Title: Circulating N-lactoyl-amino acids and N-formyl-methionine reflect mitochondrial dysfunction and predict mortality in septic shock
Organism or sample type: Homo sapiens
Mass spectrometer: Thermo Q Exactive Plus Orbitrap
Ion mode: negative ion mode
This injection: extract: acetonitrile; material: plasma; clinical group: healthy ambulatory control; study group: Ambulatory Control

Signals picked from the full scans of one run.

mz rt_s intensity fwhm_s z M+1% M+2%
246.966 135 4.4e4 5 - - -
244.968 135 4.1e4 6 - - -
163.897 135 3.7e4 7 - - -
113.061 135 3.0e4 66 - - -
510.254 135 2.9e4 23 - - -
561.332 137 4.1e5 23 1 32 -
552.331 137 3.4e5 24 - - -
111.020 137 2.2e5 11 - - -
319.005 137 8.7e4 8 - - -
321.003 137 7.5e4 7 - - -
539.338 137 6.9e4 23 - - -
169.051 137 3.8e4 24 - - -
140.986 137 3.8e4 17 - - -
165.895 137 3.0e4 6 - - -
124.040 138 3.2e5 15 1 9 -
134.895 138 3.1e5 6 - - -
136.892 138 1.1e5 7 - - -
106.044 138 8.8e4 15 - - -
504.309 138 7.7e4 22 1 29 -
436.284 138 4.4e4 25 - - -
135.895 138 3.7e4 6 - - -
174.044 138 2.6e4 16 - - -
167.083 139 5.4e5 15 1 10 -
198.114 139 5.9e4 30 - - -
183.027 139 4.6e4 15 - - -
139.051 139 4.2e4 19 - - -
205.070 139 4.1e4 17 - - -
328.162 139 3.7e4 32 - - -
115.015 139 3.4e4 20 - - -
175.098 139 3.2e4 32 - - -
566.385 139 2.8e4 17 - - -
656.274 139 2.3e4 24 - - -
620.357 139 2.3e4 7 - - -
556.353 140 4.2e5 23 - - -
130.066 140 3.9e5 16 - - -
480.310 140 3.8e5 24 1 27 5
524.279 140 2.5e5 21 1 32 -
343.213 140 1.5e5 14 1 19 -
479.298 140 1.1e5 20 - - -
502.296 140 9.8e4 18 1 28 -
